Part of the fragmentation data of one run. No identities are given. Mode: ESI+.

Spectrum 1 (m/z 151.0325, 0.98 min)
m/z (Th),Int.
66.0200,12
68.9824,23
70.9796,13
86.9927,38
88.9879,13
100.0249,25
105.0025,100
106.0048,17
110.0085,30
118.0348,65
119.0348,22
123.0145,52
128.0196,38
146.0295,90

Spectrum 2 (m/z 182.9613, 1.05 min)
m/z (Th),Int.
86.0554,10
96.9722,17
108.9612,37
109.9624,9
112.0733,10
130.9815,9
140.0481,9
153.0076,13
159.9701,14
162.9938,100
163.9916,18
164.9932,18
168.9752,10
181.0089,9

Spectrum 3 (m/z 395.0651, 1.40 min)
m/z (Th),Int.
101.0078,26
119.0198,49
123.0026,31
127.0228,75
137.0190,51
141.0408,26
143.0183,61
161.0296,34
169.0355,44
185.0298,29
199.0473,25
275.0238,100
287.0230,71
293.0385,35

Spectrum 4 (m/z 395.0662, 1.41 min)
m/z (Th),Int.
101.0077,29
109.0121,34
113.0073,33
123.0022,36
127.0228,48
143.0177,36
145.0344,33
169.0340,33
171.0493,25
213.0255,32
275.0240,100
276.0295,28
287.0239,62
378.0636,24

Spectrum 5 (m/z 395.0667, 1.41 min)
m/z (Th),Int.
82.9967,26
101.0087,21
109.0135,38
113.0064,26
123.0049,46
141.0405,37
143.0185,43
145.0346,24
155.0184,29
169.0341,69
199.0437,37
275.0248,100
287.0245,72
377.0614,20

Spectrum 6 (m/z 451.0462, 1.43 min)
m/z (Th),Int.
156.9845,9
162.0086,15
169.0327,9
183.0145,14
186.0405,9
186.9185,12
196.9481,11
218.9584,9
224.9885,10
261.0246,13
272.9954,11
299.0558,10
375.9643,13
451.0473,100

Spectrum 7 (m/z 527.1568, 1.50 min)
m/z (Th),Int.
85.0305,7
137.0299,11
156.0128,10
167.0343,7
245.0160,9
246.0658,10
257.0671,7
263.0634,7
280.0280,11
364.9680,8
365.1030,31
394.0486,17
431.0476,7
527.1622,100

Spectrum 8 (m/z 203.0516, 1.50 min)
m/z (Th),Int.
56.0487,14
57.0339,11
59.0483,9
61.0276,9
62.0601,11
71.0525,8
77.0042,8
82.0655,9
86.0033,8
138.0555,10
144.0640,8
161.0305,8
172.0295,11
203.0522,100

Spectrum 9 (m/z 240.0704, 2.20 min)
m/z (Th),Int.
53.0401,39
58.0365,61
58.0675,100
93.0330,41
127.0148,43
129.0136,45
139.0057,42
152.1082,40
157.0122,84
158.0860,35
172.9914,40
189.0419,35
203.0655,30
205.0321,80

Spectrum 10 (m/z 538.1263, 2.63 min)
m/z (Th),Int.
84.0421,24
130.0510,56
142.0316,17
185.0365,21
199.0686,20
231.0425,81
232.0480,34
261.0369,18
289.0262,18
290.0424,25
306.0563,31
334.0499,43
409.0817,79
538.1293,100

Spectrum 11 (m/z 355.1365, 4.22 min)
m/z (Th),Int.
91.0528,9
95.0828,8
117.0699,11
119.0868,18
120.0864,7
132.0563,19
147.0804,66
148.0834,12
175.0760,75
176.0845,9
177.1129,13
193.0875,100
194.0920,9
299.1304,7

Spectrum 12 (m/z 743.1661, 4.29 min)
m/z (Th),Int.
139.0374,100
179.0328,27
227.0362,12
255.0653,16
257.0482,13
283.0608,18
284.0635,16
287.0555,46
295.0601,13
299.0547,24
301.0707,28
421.0936,20
439.0887,18
440.1134,18

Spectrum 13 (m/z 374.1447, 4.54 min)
m/z (Th),Int.
73.0301,13
85.0291,32
87.0452,10
89.0376,11
117.0339,9
145.0288,33
146.0545,7
149.0594,15
149.0819,10
163.0621,9
177.0531,100
178.0572,16
195.0646,30
337.1902,11

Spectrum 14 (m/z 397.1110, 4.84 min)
m/z (Th),Int.
121.0651,3
124.0528,4
130.9807,3
151.0391,22
173.9631,3
189.0699,4
190.0605,6
191.0712,8
217.0484,8
219.0697,4
235.0591,100
236.0635,19
237.0658,6
395.1346,7

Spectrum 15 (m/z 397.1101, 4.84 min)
m/z (Th),Int.
105.0688,4
121.0624,3
128.0138,3
135.0808,6
141.9571,3
148.0589,3
151.0394,26
191.0705,6
217.0461,7
218.0540,4
235.0004,4
235.0601,100
236.0639,12
395.1323,6

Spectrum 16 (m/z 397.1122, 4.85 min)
m/z (Th),Int.
79.0544,2
85.0361,2
111.0087,3
143.0019,2
149.0561,2
151.0386,15
161.0567,3
190.0638,8
191.0705,14
193.0478,9
227.0931,2
235.0602,100
236.0635,12
395.1263,2

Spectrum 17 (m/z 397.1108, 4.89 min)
m/z (Th),Int.
111.0058,4
133.0257,4
147.1374,3
151.0382,23
161.0593,3
169.0463,4
176.0463,3
190.0662,9
193.0498,8
217.0509,5
234.9050,4
234.9679,3
235.0601,100
236.0646,15

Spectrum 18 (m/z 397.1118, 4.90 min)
m/z (Th),Int.
102.0416,6
107.0539,4
111.0095,6
121.0775,4
123.0426,6
145.0758,5
151.0396,16
185.0421,4
190.0627,9
191.0726,4
193.0513,9
217.0497,7
235.0591,100
236.0642,25

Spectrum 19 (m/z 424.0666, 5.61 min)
m/z (Th),Int.
125.0814,13
153.0176,100
154.0252,15
155.0158,15
183.0098,11
240.0320,30
243.0094,11
246.0526,10
254.0465,11
267.1171,12
271.0079,21
280.1053,11
317.0120,21
319.0328,11

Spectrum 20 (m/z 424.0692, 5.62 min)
m/z (Th),Int.
107.0476,8
120.0106,7
153.0191,100
155.0166,8
165.0004,7
194.0294,16
208.9539,8
237.9548,9
240.0345,17
242.0249,8
255.0562,7
307.0271,8
317.0108,10
343.9973,9

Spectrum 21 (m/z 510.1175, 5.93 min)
m/z (Th),Int.
85.0285,11
137.0580,10
167.8288,13
219.0549,15
236.0045,10
260.0338,11
260.0605,11
261.0238,100
278.0503,21
279.0305,15
364.0502,12
381.0610,24
435.0887,24
510.1181,23

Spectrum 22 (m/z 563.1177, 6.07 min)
m/z (Th),Int.
68.9996,10
123.0445,13
135.0456,17
163.0371,23
189.0192,9
213.0551,12
217.0484,13
231.0698,9
247.0621,14
259.0596,100
271.0647,34
393.0932,49
411.1122,16
563.1164,21

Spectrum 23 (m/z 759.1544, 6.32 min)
m/z (Th),Int.
216.9769,21
260.9877,20
302.9924,100
305.0107,37
313.0151,31
341.0105,47
389.0374,16
407.0409,71
417.0388,16
435.0446,27
569.0931,24
597.1054,28
598.1165,25
599.1008,16

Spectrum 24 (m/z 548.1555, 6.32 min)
m/z (Th),Int.
61.0287,7
81.0340,9
85.0299,7
97.0296,8
145.0482,11
201.0090,10
229.0171,29
247.0284,7
265.0396,7
277.0650,6
291.0872,7
372.0946,100
373.1012,7
374.0866,7

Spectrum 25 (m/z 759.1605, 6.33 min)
m/z (Th),Int.
81.0331,14
271.9917,14
278.9950,15
286.9950,13
302.9957,75
305.0119,27
313.0157,17
329.0107,26
341.0099,49
342.0101,12
407.0431,100
408.0414,26
435.0601,18
597.1001,66

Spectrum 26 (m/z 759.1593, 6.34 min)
m/z (Th),Int.
260.9825,16
263.0000,25
272.9927,15
278.9917,16
301.0009,24
302.9936,84
305.0100,16
317.0113,16
329.0093,21
341.0077,44
407.0428,100
408.0441,18
435.0513,37
597.0991,37

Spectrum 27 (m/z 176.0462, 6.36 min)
m/z (Th),Int.
74.0147,21
76.0301,9
77.0393,10
78.0414,11
91.0029,14
91.0524,11
102.0482,32
107.0480,10
119.0489,9
121.0396,12
130.0468,12
147.0480,11
148.0493,17
176.0464,100

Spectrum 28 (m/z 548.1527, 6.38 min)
m/z (Th),Int.
83.0224,10
85.0289,10
86.0334,8
95.8563,8
201.0061,22
229.0165,23
245.0049,11
247.0275,10
265.0438,8
277.0664,22
372.0982,100
373.0984,13
374.0978,8
391.0714,16

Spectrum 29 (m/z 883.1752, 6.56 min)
m/z (Th),Int.
123.0428,12
139.0373,13
153.0177,100
154.0226,18
247.0621,19
271.0596,77
283.0600,24
287.0523,13
303.0500,15
393.1000,21
409.0914,42
410.0931,20
443.0920,21
563.1188,24

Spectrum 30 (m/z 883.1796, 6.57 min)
m/z (Th),Int.
151.0391,18
153.0177,100
154.0231,14
163.0391,13
259.0594,14
271.0600,86
272.0623,18
283.0619,21
287.0546,23
393.0969,17
409.0905,69
410.0971,13
411.1025,12
883.1728,12

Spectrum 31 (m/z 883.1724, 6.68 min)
m/z (Th),Int.
151.0397,19
153.0177,100
154.0209,12
247.0598,11
271.0604,49
272.0627,18
283.0571,12
287.0532,23
303.0528,12
409.0898,35
441.0819,22
443.0963,10
563.1153,16
883.1753,11

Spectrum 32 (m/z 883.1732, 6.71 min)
m/z (Th),Int.
123.0442,15
151.0387,14
153.0181,100
259.0604,16
271.0586,38
272.0651,7
283.0615,7
287.0555,9
303.0500,9
393.0966,7
409.0896,29
441.0770,9
443.0992,7
563.1192,16

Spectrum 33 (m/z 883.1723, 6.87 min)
m/z (Th),Int.
123.0424,17
151.0385,12
153.0176,100
163.0375,8
260.0638,8
271.0602,61
273.0743,12
283.0557,19
287.0563,18
303.0507,9
394.1013,13
409.0930,25
410.0922,15
563.1207,19

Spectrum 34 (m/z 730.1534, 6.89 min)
m/z (Th),Int.
123.0430,26
127.0386,22
139.0382,30
153.0174,100
163.0403,22
247.0584,21
269.0433,10
271.0602,21
283.0550,14
287.0539,22
289.0693,22
407.0737,20
409.0891,14
559.1240,12

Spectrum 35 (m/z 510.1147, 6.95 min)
m/z (Th),Int.
123.0461,36
127.0380,15
130.0473,14
135.0419,16
139.0339,17
147.0430,19
153.0189,100
201.0544,14
247.0584,16
264.0530,39
282.0669,18
285.0570,20
340.0800,26
409.0996,12

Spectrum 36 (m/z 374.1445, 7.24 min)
m/z (Th),Int.
65.8864,3
77.0363,3
97.0649,3
121.0409,2
127.0403,2
145.0488,3
149.0233,100
150.0270,12
151.0275,4
153.0906,3
167.0314,3
177.0532,30
195.0626,21
196.0655,4

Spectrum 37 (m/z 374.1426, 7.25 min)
m/z (Th),Int.
57.0332,3
61.0359,2
81.0312,2
91.0404,2
121.0301,7
127.0364,2
132.8287,3
149.0235,100
150.0275,10
176.8908,3
177.0539,8
195.0662,18
196.1058,2
205.0437,3

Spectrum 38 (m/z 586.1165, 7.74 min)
m/z (Th),Int.
107.0148,7
123.0432,45
137.0214,7
147.0439,12
153.0184,100
155.0211,7
163.0398,11
273.0746,9
331.0727,8
349.1099,8
371.0735,8
518.1176,10
571.0291,7
575.1221,8

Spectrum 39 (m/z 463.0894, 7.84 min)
m/z (Th),Int.
73.0294,8
85.0290,12
107.0481,13
113.0236,14
121.0306,7
131.0361,10
141.0162,8
287.0557,100
288.0565,23
299.0910,8
311.0860,10
341.1017,8
407.2065,7
426.1327,8

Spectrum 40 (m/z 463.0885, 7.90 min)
m/z (Th),Int.
71.0119,12
85.0284,13
107.0469,5
108.0521,6
131.0362,5
159.0452,7
165.0173,6
166.7977,6
223.1206,4
244.0597,5
258.0537,5
287.0540,100
288.0568,17
303.0503,4

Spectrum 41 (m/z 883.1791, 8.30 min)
m/z (Th),Int.
123.0432,38
153.0184,100
154.0212,26
159.9787,15
183.0405,12
259.0523,12
271.0577,38
272.0666,14
273.0643,20
275.0529,17
283.0600,24
289.0717,19
315.0509,17
441.0847,13

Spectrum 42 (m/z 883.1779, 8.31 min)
m/z (Th),Int.
123.0456,29
153.0178,100
179.0350,14
247.0591,16
271.0603,45
272.0648,17
287.0528,13
291.0481,16
295.0607,11
331.0405,17
409.0923,13
421.0930,17
441.0830,33
713.1509,14

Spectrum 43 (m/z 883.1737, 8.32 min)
m/z (Th),Int.
123.0439,39
153.0179,100
247.0609,30
271.0594,73
272.0646,16
287.0509,10
288.0527,9
289.0703,10
295.0620,11
331.0435,11
393.1008,10
409.0935,9
441.0831,20
883.1751,10

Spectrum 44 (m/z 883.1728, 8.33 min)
m/z (Th),Int.
123.0436,22
153.0178,100
154.0220,8
247.0604,35
271.0599,56
287.0548,13
295.0633,13
315.0498,8
331.0479,9
393.0954,9
409.0903,7
421.0952,8
441.0793,29
591.1137,7

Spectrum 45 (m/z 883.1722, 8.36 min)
m/z (Th),Int.
123.0444,29
153.0182,100
163.0407,10
247.0595,54
271.0598,60
272.0630,20
283.0593,17
287.0529,12
295.0577,14
331.0442,13
421.0928,14
441.0820,26
713.1483,9
883.1772,14

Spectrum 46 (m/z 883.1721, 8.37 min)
m/z (Th),Int.
123.0440,46
127.0382,7
153.0180,100
163.0375,10
247.0599,37
271.0615,58
272.0635,12
283.0574,8
295.0585,12
331.0473,11
409.0936,8
441.0822,30
442.0837,9
883.1736,12

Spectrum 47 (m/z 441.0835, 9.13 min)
m/z (Th),Int.
81.0702,8
123.0446,18
131.0487,12
139.0537,11
153.0182,100
156.9609,11
179.0326,12
179.0673,10
197.0582,7
213.0533,17
271.0598,24
287.0546,12
290.1075,9
331.0451,13

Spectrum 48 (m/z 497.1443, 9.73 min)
m/z (Th),Int.
119.0496,16
123.0445,6
130.9184,15
139.0388,100
148.0458,5
151.0388,9
165.0542,7
175.0369,8
208.0691,6
222.9798,12
262.0616,8
325.1413,11
342.9916,7
367.1744,7

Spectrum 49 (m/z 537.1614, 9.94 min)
m/z (Th),Int.
342.0748,18
345.0558,22
360.0927,4
375.1054,100
375.1502,6
376.1123,7
377.1142,5
384.9253,6
537.1567,8

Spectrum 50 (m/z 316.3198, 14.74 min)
m/z (Th),Int.
57.0694,31
70.0619,8
70.0705,9
71.0821,7
88.0746,13
88.0968,7
100.1219,6
106.0853,12
244.0365,7
247.8891,7
298.3154,9
316.3226,100

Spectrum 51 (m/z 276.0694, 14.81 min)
m/z (Th),Int.
115.0564,11
140.0458,16
146.0603,25
147.0712,9
174.0548,44
175.0589,13
188.0679,10
200.0688,10
218.0262,14
219.0355,10
232.0424,33
261.0445,100
262.0504,17
276.0699,69

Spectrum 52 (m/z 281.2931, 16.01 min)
m/z (Th),Int.
84.0677,10
95.0845,16
96.0887,9
97.0749,41
97.9585,14
98.0847,15
119.0831,7
139.1244,9
167.1573,8
172.0027,9
195.1879,8
265.1407,8
273.9648,10
281.2972,100

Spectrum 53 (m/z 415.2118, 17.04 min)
m/z (Th),Int.
114.0457,7
119.0855,100
120.0642,5
129.0431,6
399.2006,5

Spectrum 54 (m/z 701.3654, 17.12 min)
m/z (Th),Int.
171.0226,39
536.0710,52
539.3153,100
541.2930,24
542.3214,44

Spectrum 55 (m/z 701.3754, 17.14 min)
m/z (Th),Int.
114.9610,8
157.0063,9
189.0115,6
221.1416,5
259.0759,8
316.0041,5
359.6736,8
421.1361,4
537.2783,4
539.3199,15
629.8322,4
698.8507,6
701.3742,100

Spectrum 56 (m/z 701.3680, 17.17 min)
m/z (Th),Int.
135.0217,5
360.6808,9
362.0376,10
379.2133,6
419.0378,14
421.1284,5
537.6559,8
539.3236,14
540.2300,6
540.3265,9
541.3160,7
610.7543,5
701.3726,100

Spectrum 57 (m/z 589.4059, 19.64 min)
m/z (Th),Int.
79.0534,10
145.0287,14
177.0533,100
178.0566,11
215.0675,8
263.0717,4
307.9666,7
324.9566,5
457.9134,6
589.4083,12

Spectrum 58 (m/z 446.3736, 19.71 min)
m/z (Th),Int.
57.0712,8
69.0685,10
93.0687,10
97.1002,13
110.1035,11
115.9649,7
121.0977,12
137.0955,21
144.0898,10
165.0898,100
166.0941,11
187.1123,10
261.1846,7
446.3689,22

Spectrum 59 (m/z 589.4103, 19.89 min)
m/z (Th),Int.
55.0541,5
57.0318,5
58.0724,8
118.0373,9
137.0624,4
145.0285,18
149.0602,9
177.0539,100
177.1038,4
178.0588,21
179.0576,7
533.9987,5
587.2805,4
589.4163,13

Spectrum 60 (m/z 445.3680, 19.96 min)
m/z (Th),Int.
57.0699,6
81.0704,7
85.8628,9
126.1329,6
135.0786,6
137.0974,10
164.1131,8
165.0915,100
166.0965,21
177.0884,6
216.1156,7
334.3885,6
424.1487,8
428.3570,6

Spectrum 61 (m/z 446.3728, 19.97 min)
m/z (Th),Int.
61.0311,11
69.0477,9
81.0735,8
111.1152,9
122.0718,8
135.0778,10
163.1125,16
164.0824,15
165.0907,100
166.0921,20
205.1977,8
215.1576,8
371.2889,10
446.3775,22

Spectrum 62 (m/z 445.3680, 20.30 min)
m/z (Th),Int.
55.0527,8
67.0557,7
111.1134,6
127.0731,11
137.0946,12
139.0748,11
163.1097,10
165.0902,100
175.1112,6
187.1114,6
283.2293,7
367.8004,6
376.3296,7
445.3627,9

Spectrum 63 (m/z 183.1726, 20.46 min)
m/z (Th),Int.
55.0568,15
57.0283,13
57.0705,100
67.0563,15
71.0869,32
71.9521,11
81.0673,18
95.0769,11
101.0227,9
108.9556,10
109.1019,11
119.9501,20
131.9744,9
137.9721,10

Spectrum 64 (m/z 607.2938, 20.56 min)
m/z (Th),Int.
141.9343,9
145.0641,11
249.1350,11
333.9485,8
357.1747,8
404.1891,8
447.2174,14
460.2369,11
461.2315,9
519.2837,11
547.2689,61
548.2742,35
558.9646,8
607.2925,100

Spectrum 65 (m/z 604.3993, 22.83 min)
m/z (Th),Int.
137.0575,9
175.1154,10
200.0738,8
256.1588,8
320.0964,8
322.1083,100
322.1441,10
323.1075,11
425.6918,10
461.2661,8
473.2190,8
505.2178,10
547.2283,8
604.4028,60

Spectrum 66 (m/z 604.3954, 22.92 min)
m/z (Th),Int.
203.1037,8
223.1301,8
267.1372,9
320.0879,8
322.1074,100
323.1066,24
419.2229,8
445.2131,7
475.2166,12
503.3082,8
519.2433,17
547.2639,23
548.2330,8
579.2557,8

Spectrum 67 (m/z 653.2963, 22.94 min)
m/z (Th),Int.
179.1302,10
228.2312,10
230.1671,10
247.1699,9
465.2396,19
479.2517,13
480.2505,28
481.2626,16
503.2460,45
535.2606,22
579.2622,58
580.2683,31
581.2794,10
653.3008,100

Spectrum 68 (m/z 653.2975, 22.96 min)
m/z (Th),Int.
448.2310,12
465.2315,48
466.2360,16
475.2150,11
479.2322,13
479.2555,33
480.2495,28
535.2684,42
536.2703,30
536.3167,14
579.2607,100
580.2728,28
621.2507,16
653.2980,75

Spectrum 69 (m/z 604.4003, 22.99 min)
m/z (Th),Int.
121.0986,10
188.0702,12
322.1101,84
445.2063,17
473.1906,25
474.2027,14
475.2094,8
491.2577,9
519.2017,8
519.2435,39
536.2552,9
547.2349,50
579.2567,31
604.4021,100

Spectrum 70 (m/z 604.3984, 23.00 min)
m/z (Th),Int.
310.1064,17
322.1065,91
323.1107,20
445.1703,13
461.1951,12
474.1996,24
475.2155,14
491.2136,22
519.2339,61
547.2312,100
550.2286,14
579.2664,56
589.2487,15
604.3999,72

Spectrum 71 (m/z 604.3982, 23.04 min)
m/z (Th),Int.
67.0554,20
71.0863,11
81.0697,10
137.0571,10
188.0663,15
310.3080,12
322.1082,84
323.1105,14
404.2991,10
474.2091,11
519.2399,39
547.2343,63
579.2574,39
604.4019,100

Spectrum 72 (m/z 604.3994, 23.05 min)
m/z (Th),Int.
228.9455,12
263.0770,11
322.1064,70
323.1155,12
419.2425,13
445.2095,18
474.2083,11
475.2044,12
501.2253,11
515.2060,13
519.2333,22
547.2393,55
579.2589,21
604.3994,100

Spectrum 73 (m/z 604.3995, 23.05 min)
m/z (Th),Int.
188.0688,7
309.1151,7
322.1089,53
323.1072,20
447.2257,8
473.1929,8
475.2173,7
491.2093,7
519.2375,13
532.2066,7
547.2302,47
547.2664,8
579.2639,12
604.3986,100

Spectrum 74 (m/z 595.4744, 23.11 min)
m/z (Th),Int.
93.0677,14
100.0724,14
105.0714,21
106.0718,16
107.0874,22
111.0792,15
121.1007,31
135.1176,16
139.1142,14
149.1323,14
155.1239,15
215.1813,13
262.2622,16
595.4742,100

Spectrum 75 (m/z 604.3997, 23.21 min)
m/z (Th),Int.
83.0929,6
137.0560,7
147.1146,8
150.0558,10
157.0811,7
185.0839,6
200.0779,6
226.0363,7
322.1075,77
323.1161,9
324.1122,8
325.1211,6
586.3835,10
604.4017,100

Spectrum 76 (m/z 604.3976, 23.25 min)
m/z (Th),Int.
99.0843,7
123.0456,9
137.0603,12
137.1271,7
150.0548,13
164.0706,7
214.0531,6
321.8597,6
322.1062,100
323.1154,18
439.1951,8
598.3346,7
602.3913,6
604.4025,98

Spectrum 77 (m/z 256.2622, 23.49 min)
m/z (Th),Int.
55.0206,10
57.0716,11
86.0592,10
95.0845,6
102.0919,4
116.1065,16
119.0839,9
125.0987,9
133.1017,7
154.9861,8
154.9994,8
158.0356,8
201.8807,5
256.2616,100

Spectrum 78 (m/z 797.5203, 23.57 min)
m/z (Th),Int.
67.0532,10
93.0689,7
131.0868,9
161.1293,7
187.1398,9
233.2292,7
253.1696,7
317.1754,7
335.2663,9
392.4756,7
462.2083,8
519.2900,30
520.2964,23
797.5203,100

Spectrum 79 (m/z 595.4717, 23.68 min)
m/z (Th),Int.
71.0493,13
81.0689,28
107.0845,30
123.1187,13
133.1029,15
157.1047,16
161.1302,14
165.1698,14
175.1474,13
187.1478,31
275.2320,17
277.2225,13
539.4575,16
595.4750,100

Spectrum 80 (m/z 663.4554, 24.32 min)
m/z (Th),Int.
81.0680,13
111.0803,11
135.0788,11
141.1303,12
259.1988,11
369.2605,14
383.1443,21
439.1996,53
440.2006,16
495.2633,100
496.2686,36
497.2786,11
551.3190,11
663.4564,30

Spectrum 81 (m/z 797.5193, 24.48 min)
m/z (Th),Int.
81.0764,6
85.0273,7
96.0881,5
109.1032,8
135.1163,4
205.1560,4
243.0887,5
263.2364,4
335.2579,10
336.2669,5
519.2940,50
520.2978,21
785.2101,6
797.5204,100

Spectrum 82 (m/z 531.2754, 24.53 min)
m/z (Th),Int.
57.0712,22
69.0325,11
104.9996,13
119.0844,100
119.1019,17
120.0903,7
133.1004,13
148.1145,9
187.1665,12
233.1931,10
279.1147,8
325.2126,8
351.2689,9
531.2767,36

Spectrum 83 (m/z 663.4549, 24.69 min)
m/z (Th),Int.
57.0706,10
101.0766,12
124.9681,10
383.1383,38
439.2034,65
440.2047,37
441.1965,10
495.2642,100
496.2701,28
551.3314,28
552.3455,17
607.3951,13
608.3997,17
663.4539,63

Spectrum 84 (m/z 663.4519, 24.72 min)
m/z (Th),Int.
57.0698,18
327.0785,18
363.1733,11
383.1436,28
384.1435,10
417.2178,9
439.2017,84
440.2055,26
495.2662,100
496.2686,32
551.3262,13
607.3958,16
608.3939,12
663.4481,52

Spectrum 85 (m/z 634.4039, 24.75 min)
m/z (Th),Int.
97.0641,9
109.1008,10
121.1002,9
164.0119,13
188.9678,9
200.0704,15
201.1643,11
235.0576,10
328.1931,11
336.1226,100
337.0173,16
502.1710,11
616.3978,23
634.4128,27

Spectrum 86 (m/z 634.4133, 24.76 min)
m/z (Th),Int.
76.0800,10
85.0656,10
121.1042,10
158.1044,11
200.0707,35
336.1229,100
337.1251,15
338.1313,11
393.0862,13
520.4262,11
598.3837,13
616.4028,59
617.3974,15
634.4093,28

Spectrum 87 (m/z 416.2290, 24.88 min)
m/z (Th),Int.
92.9789,7
95.0839,15
108.0579,7
130.0790,7
137.0567,8
137.1310,7
139.1511,6
151.0750,100
169.0334,6
177.0905,16
191.1060,11
223.0989,8
228.0878,6
287.1214,6

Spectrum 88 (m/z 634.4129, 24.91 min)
m/z (Th),Int.
59.0497,6
151.0784,7
185.0462,6
191.0834,6
200.0742,23
318.1154,8
336.1238,100
337.1250,13
561.9167,6
598.3969,11
600.4033,6
616.4025,10
617.4050,9
634.4122,35

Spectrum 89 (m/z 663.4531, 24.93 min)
m/z (Th),Int.
119.0845,8
327.0850,10
383.1427,8
383.2617,8
384.1454,10
439.2054,85
440.2035,43
477.2729,11
495.2675,100
496.2661,22
551.3309,28
607.4017,10
608.4102,10
663.4559,54

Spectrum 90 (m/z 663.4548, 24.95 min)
m/z (Th),Int.
57.0687,14
117.9576,11
257.1727,10
328.0852,9
383.1412,32
384.1401,19
401.3394,9
439.2003,68
440.2108,28
495.2654,100
496.2729,32
551.3264,35
607.3823,19
663.4553,59

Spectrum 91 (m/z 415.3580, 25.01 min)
m/z (Th),Int.
69.0690,9
93.0690,7
97.0640,6
109.1035,11
123.0793,8
135.0842,6
145.1000,6
149.0583,7
151.0754,100
152.0775,14
159.1159,8
181.0497,6
182.1089,6
333.1608,6

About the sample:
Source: Nepenthes x ventrata
Instrument: Bruker Daltonics maXis series
Study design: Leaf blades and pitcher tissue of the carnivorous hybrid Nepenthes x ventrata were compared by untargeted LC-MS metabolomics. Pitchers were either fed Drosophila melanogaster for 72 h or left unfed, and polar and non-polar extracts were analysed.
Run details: treatment: untreated (no prey); extract: polar (methanol buffer); time: 72 h; material: pitcher tissue; method: concentrated injection, positive mode
Title: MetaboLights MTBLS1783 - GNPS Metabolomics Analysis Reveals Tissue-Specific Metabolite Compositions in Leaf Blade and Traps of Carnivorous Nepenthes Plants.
